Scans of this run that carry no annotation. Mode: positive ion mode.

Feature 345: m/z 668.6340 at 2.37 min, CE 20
59.050 -- 518
76.949 -- 184
117.092 -- 320
133.085 -- 274
144.080 -- 201
153.103 -- 213
199.132 -- 543
227.200 -- 292
230.781 -- 221
313.272 -- 245
342.864 -- 220
412.310 -- 999
614.075 -- 244

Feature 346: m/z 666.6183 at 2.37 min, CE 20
57.034 -- 67
59.050 -- 999
60.053 -- 83
73.066 -- 83
87.045 -- 78
101.097 -- 77
112.887 -- 55
115.076 -- 127
117.091 -- 571
133.086 -- 57
175.133 -- 315
214.952 -- 53
233.174 -- 122
283.263 -- 84
554.039 -- 73
626.512 -- 64

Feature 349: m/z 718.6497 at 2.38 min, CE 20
59.050 -- 587
61.970 -- 273
73.029 -- 310
89.060 -- 605
133.086 -- 999
163.060 -- 293
164.112 -- 342
184.073 -- 708
197.917 -- 329
279.289 -- 304

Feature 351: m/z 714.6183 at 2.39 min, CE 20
54.064 -- 117
59.050 -- 304
89.060 -- 238
97.915 -- 113
101.060 -- 152
115.076 -- 135
117.091 -- 136
133.086 -- 320
165.880 -- 111
177.113 -- 201
194.061 -- 121
206.109 -- 134
227.199 -- 127
283.264 -- 999
349.295 -- 144
362.769 -- 136
403.440 -- 138
413.216 -- 128
679.565 -- 150

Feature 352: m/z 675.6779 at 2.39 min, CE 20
59.050 -- 390
71.073 -- 900
71.078 -- 339
71.081 -- 140
80.949 -- 80
114.048 -- 63
115.076 -- 75
117.091 -- 240
119.086 -- 157
175.133 -- 219
267.122 -- 783
268.126 -- 226
286.846 -- 80
323.185 -- 999
324.189 -- 759
415.176 -- 260
416.181 -- 411
433.185 -- 730
434.189 -- 762
471.238 -- 246
472.241 -- 663
489.250 -- 242
490.252 -- 738
527.301 -- 203
528.304 -- 956
545.310 -- 116
546.314 -- 308
567.766 -- 79
584.365 -- 148

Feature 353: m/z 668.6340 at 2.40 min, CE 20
59.050 -- 606
89.060 -- 261
115.076 -- 207
117.092 -- 476
133.086 -- 371
175.134 -- 312
177.040 -- 202
179.024 -- 201
199.134 -- 354
215.129 -- 227
242.969 -- 222
313.273 -- 345
337.144 -- 236
369.301 -- 243
387.682 -- 244
412.312 -- 999
454.272 -- 235
462.695 -- 241
650.544 -- 268

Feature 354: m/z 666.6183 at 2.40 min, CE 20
57.035 -- 93
59.050 -- 999
60.053 -- 70
87.045 -- 108
89.061 -- 100
99.081 -- 66
115.076 -- 121
117.091 -- 677
118.095 -- 90
129.016 -- 65
133.086 -- 65
175.133 -- 333
233.174 -- 169
283.265 -- 85
568.354 -- 66

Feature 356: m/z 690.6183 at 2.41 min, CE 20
59.050 -- 999
87.045 -- 294
89.060 -- 361
109.058 -- 327
117.091 -- 725
171.138 -- 507
175.133 -- 298
233.174 -- 320
245.189 -- 281
281.707 -- 253
335.257 -- 255
378.266 -- 880
378.842 -- 298
452.301 -- 431
510.430 -- 291

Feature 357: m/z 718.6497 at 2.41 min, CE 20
59.050 -- 635
89.060 -- 999
113.955 -- 374
133.085 -- 784
177.112 -- 502
184.073 -- 792
195.219 -- 341
200.243 -- 383
292.059 -- 343

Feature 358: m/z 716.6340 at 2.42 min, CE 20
57.034 -- 53
59.050 -- 244
60.056 -- 55
71.086 -- 37
73.029 -- 59
87.045 -- 61
89.060 -- 724
101.060 -- 258
115.075 -- 62
117.091 -- 154
131.070 -- 109
133.086 -- 999
175.133 -- 91
177.112 -- 436
190.120 -- 50
197.225 -- 39
217.143 -- 35
221.138 -- 132
233.174 -- 51
251.097 -- 34
255.233 -- 39
278.043 -- 42
283.174 -- 55
309.133 -- 143
327.203 -- 34
365.195 -- 92
385.811 -- 82
395.231 -- 45
457.188 -- 85
475.196 -- 168
503.306 -- 347
513.247 -- 80

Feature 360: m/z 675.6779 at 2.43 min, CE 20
59.050 -- 675
115.863 -- 141
117.091 -- 797
175.133 -- 244
233.176 -- 210
267.123 -- 548
268.125 -- 163
293.325 -- 146
323.185 -- 818
324.189 -- 905
415.175 -- 436
416.178 -- 402
433.185 -- 560
434.190 -- 997
471.236 -- 269
472.241 -- 660
489.250 -- 291
490.252 -- 496
527.299 -- 357
528.305 -- 999
546.311 -- 238

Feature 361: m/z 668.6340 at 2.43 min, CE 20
59.050 -- 209
71.073 -- 999
71.078 -- 331
71.080 -- 166
92.963 -- 72
127.016 -- 75
172.146 -- 70
199.133 -- 143
412.311 -- 258
566.082 -- 82
650.537 -- 218

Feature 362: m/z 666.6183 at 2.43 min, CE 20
59.050 -- 999
60.053 -- 102
74.944 -- 57
74.967 -- 64
75.049 -- 55
87.044 -- 56
89.060 -- 72
99.081 -- 59
101.097 -- 61
109.942 -- 63
115.076 -- 152
117.091 -- 721
118.095 -- 72
131.071 -- 60
133.086 -- 91
175.133 -- 347
177.113 -- 86
233.175 -- 175
368.074 -- 70
372.673 -- 70
479.967 -- 65
554.339 -- 78

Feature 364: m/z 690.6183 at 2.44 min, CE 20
59.050 -- 999
89.060 -- 306
117.091 -- 707
133.086 -- 433
171.138 -- 479
175.133 -- 337
184.073 -- 265
246.931 -- 256
359.799 -- 299
369.755 -- 245
378.267 -- 608

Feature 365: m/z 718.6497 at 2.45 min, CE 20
59.050 -- 301
81.927 -- 307
89.060 -- 999
101.061 -- 361
133.086 -- 675
177.113 -- 327
184.073 -- 336
251.248 -- 308
661.989 -- 370

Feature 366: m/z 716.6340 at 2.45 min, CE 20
59.050 -- 335
60.056 -- 65
87.045 -- 130
89.060 -- 699
101.060 -- 448
117.091 -- 323
131.071 -- 107
133.086 -- 999
175.133 -- 102
177.112 -- 476
190.120 -- 69
199.126 -- 62
202.940 -- 50
221.139 -- 145
233.175 -- 105
291.212 -- 50
309.134 -- 113
365.194 -- 79
385.813 -- 166
396.677 -- 59
415.176 -- 77
443.141 -- 57
457.180 -- 91
475.196 -- 118
503.306 -- 294
569.307 -- 57

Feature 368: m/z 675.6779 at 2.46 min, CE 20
59.050 -- 999
89.060 -- 190
117.091 -- 791
133.086 -- 182
175.133 -- 475
267.123 -- 343
268.128 -- 231
323.186 -- 328
324.188 -- 210
348.896 -- 162
433.185 -- 267
434.189 -- 482
472.240 -- 254
490.252 -- 275
527.297 -- 204
528.305 -- 379
623.462 -- 169
647.032 -- 173

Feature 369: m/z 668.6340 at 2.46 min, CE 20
58.089 -- 225
59.050 -- 999
89.060 -- 521
112.990 -- 263
133.086 -- 527
162.813 -- 277
199.133 -- 462
212.872 -- 237
224.244 -- 257
251.978 -- 261
412.309 -- 432
445.133 -- 253
543.299 -- 261
563.502 -- 378
586.854 -- 315
641.488 -- 322
650.542 -- 494

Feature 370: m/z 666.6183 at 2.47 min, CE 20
57.034 -- 81
59.050 -- 943
71.075 -- 999
71.078 -- 145
87.045 -- 92
89.060 -- 71
99.081 -- 78
108.086 -- 59
115.076 -- 167
115.870 -- 50
117.091 -- 551
124.081 -- 88
175.133 -- 332
176.136 -- 68
225.854 -- 53
233.175 -- 87
258.041 -- 74
283.263 -- 92
291.217 -- 64
292.773 -- 60
327.911 -- 55
553.597 -- 69

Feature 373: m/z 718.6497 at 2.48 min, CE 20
59.050 -- 880
83.967 -- 561
89.060 -- 901
101.893 -- 466
110.876 -- 479
112.055 -- 532
133.086 -- 999
184.073 -- 980
227.198 -- 597
671.476 -- 514

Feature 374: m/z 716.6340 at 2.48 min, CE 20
59.050 -- 821
87.045 -- 204
89.060 -- 866
101.060 -- 664
101.096 -- 143
117.091 -- 526
124.080 -- 97
133.086 -- 999
175.133 -- 203
177.112 -- 528
190.120 -- 90
221.139 -- 171
233.176 -- 186
309.133 -- 355
365.197 -- 245
385.812 -- 144
457.187 -- 297
475.195 -- 438
503.306 -- 220
513.248 -- 139

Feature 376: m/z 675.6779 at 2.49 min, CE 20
59.050 -- 999
117.091 -- 821
118.095 -- 202
150.810 -- 185
165.137 -- 192
175.133 -- 241
176.136 -- 322
233.174 -- 261
251.039 -- 198
324.188 -- 199
472.238 -- 286
528.304 -- 256

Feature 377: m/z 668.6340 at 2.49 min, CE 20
59.050 -- 632
89.060 -- 716
117.091 -- 999
133.086 -- 472
166.105 -- 320
175.133 -- 668
199.132 -- 372
200.005 -- 319
227.199 -- 524
369.301 -- 555
412.310 -- 674
446.380 -- 373
522.121 -- 364

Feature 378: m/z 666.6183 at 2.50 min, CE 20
57.034 -- 97
59.050 -- 999
73.029 -- 86
115.076 -- 64
117.091 -- 502
118.095 -- 115
133.086 -- 121
175.133 -- 258
176.137 -- 68
177.113 -- 52
227.200 -- 75
233.175 -- 190
283.263 -- 73
370.667 -- 58

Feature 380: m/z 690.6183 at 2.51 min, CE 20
59.050 -- 999
87.045 -- 469
115.076 -- 292
117.091 -- 641
133.157 -- 225
175.133 -- 555
230.218 -- 281
378.266 -- 325
436.488 -- 222

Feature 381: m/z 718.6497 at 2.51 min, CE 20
81.939 -- 684
87.045 -- 746
89.060 -- 999
112.062 -- 894
185.885 -- 758
232.224 -- 875

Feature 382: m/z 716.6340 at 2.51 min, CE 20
57.034 -- 126
59.050 -- 999
71.936 -- 85
73.029 -- 150
87.045 -- 213
89.060 -- 671
101.060 -- 815
117.091 -- 639
118.061 -- 90
131.070 -- 96
133.086 -- 832
152.869 -- 110
159.102 -- 112
175.133 -- 317
177.112 -- 347
221.140 -- 115
233.175 -- 170
308.051 -- 110
309.132 -- 598
365.197 -- 404
385.813 -- 242
415.174 -- 167
457.185 -- 296
475.195 -- 432
513.251 -- 175
531.259 -- 118
569.313 -- 242

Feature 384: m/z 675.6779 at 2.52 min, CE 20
59.050 -- 999
94.085 -- 152
117.091 -- 814
141.095 -- 142
175.133 -- 361
299.747 -- 148
383.405 -- 166
612.267 -- 184

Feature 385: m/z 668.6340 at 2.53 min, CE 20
59.050 -- 999
89.061 -- 557
101.060 -- 371
117.092 -- 808
133.086 -- 487
215.128 -- 391
412.309 -- 556
563.501 -- 779

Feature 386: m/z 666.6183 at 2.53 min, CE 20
54.044 -- 45
57.035 -- 60
59.050 -- 999
73.029 -- 65
99.081 -- 74
115.076 -- 120
117.091 -- 519
118.094 -- 63
129.898 -- 51
133.086 -- 73
146.169 -- 45
157.123 -- 54
163.803 -- 54
175.133 -- 324
233.174 -- 126
283.264 -- 100
312.869 -- 53
631.111 -- 62

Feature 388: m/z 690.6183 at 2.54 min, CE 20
57.034 -- 67
59.050 -- 382
71.071 -- 171
71.076 -- 999
73.048 -- 62
87.045 -- 113
89.060 -- 152
115.076 -- 104
117.091 -- 215
133.086 -- 108
171.138 -- 123
175.133 -- 155
233.175 -- 105
238.205 -- 72
378.265 -- 64
439.478 -- 65
452.308 -- 65

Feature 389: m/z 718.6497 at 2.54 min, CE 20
89.061 -- 819
115.076 -- 448
130.988 -- 493
133.086 -- 637
184.074 -- 999
186.936 -- 498
203.953 -- 573
534.101 -- 526

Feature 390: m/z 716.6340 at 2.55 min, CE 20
57.035 -- 133
57.071 -- 94
59.050 -- 999
68.026 -- 111
73.029 -- 129
87.045 -- 106
89.060 -- 659
101.060 -- 999
115.075 -- 181
117.091 -- 711
131.071 -- 100
133.086 -- 802
146.094 -- 144
168.107 -- 106
175.133 -- 324
177.112 -- 226
233.175 -- 114
274.087 -- 102
284.853 -- 98
285.274 -- 105
309.133 -- 409
365.194 -- 338
385.809 -- 186
409.684 -- 105
457.186 -- 285
475.196 -- 428
503.311 -- 108
513.245 -- 132
531.258 -- 143

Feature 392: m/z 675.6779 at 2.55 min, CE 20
59.050 -- 999
84.005 -- 173
115.076 -- 248
117.091 -- 844
134.171 -- 159
151.856 -- 175
175.132 -- 345
397.393 -- 200
450.099 -- 183
452.775 -- 207
602.665 -- 163

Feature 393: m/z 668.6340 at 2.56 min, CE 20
59.050 -- 999
73.030 -- 309
79.032 -- 245
117.091 -- 534
133.086 -- 353
134.086 -- 257
147.022 -- 235
149.816 -- 222
152.084 -- 258
199.133 -- 712
215.127 -- 318
237.837 -- 236
322.012 -- 235
531.883 -- 231
614.135 -- 225

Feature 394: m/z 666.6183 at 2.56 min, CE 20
57.034 -- 107
59.050 -- 999
87.045 -- 74
89.060 -- 74
99.081 -- 69
115.076 -- 66
117.091 -- 781
133.085 -- 95
175.133 -- 273
233.175 -- 195
233.274 -- 64
258.103 -- 58
283.263 -- 98
496.265 -- 65
577.036 -- 67

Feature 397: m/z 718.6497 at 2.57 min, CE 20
59.050 -- 108
71.075 -- 999
117.092 -- 72
133.086 -- 76
184.074 -- 58
227.201 -- 89
410.457 -- 56

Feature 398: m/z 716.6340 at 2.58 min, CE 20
59.050 -- 999
73.030 -- 143
87.045 -- 217
89.061 -- 456
101.060 -- 974
115.075 -- 145
117.091 -- 465
131.088 -- 136
133.086 -- 562
146.094 -- 98
152.062 -- 98
175.133 -- 300
177.112 -- 334
233.175 -- 257
309.134 -- 348
385.813 -- 191
412.290 -- 107
457.188 -- 154
475.195 -- 225
482.821 -- 94
513.248 -- 130
644.062 -- 97

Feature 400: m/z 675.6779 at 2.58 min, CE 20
59.050 -- 999
89.060 -- 185
117.091 -- 942
175.132 -- 359

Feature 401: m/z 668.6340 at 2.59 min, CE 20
58.961 -- 259
59.050 -- 999
89.060 -- 516
109.978 -- 257
117.091 -- 324
133.086 -- 354
175.133 -- 435
199.133 -- 503
215.128 -- 415
233.175 -- 349
369.303 -- 394
418.849 -- 332
446.526 -- 277

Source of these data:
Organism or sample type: Homo sapiens
Acquired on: Thermo Q Exactive Plus Orbitrap
Clinical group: obese
Material: adipose tissue
Sample: depot location: Visceral
Project: AdipoAtlas: A Reference Lipidome for Human White Adipose Tissue
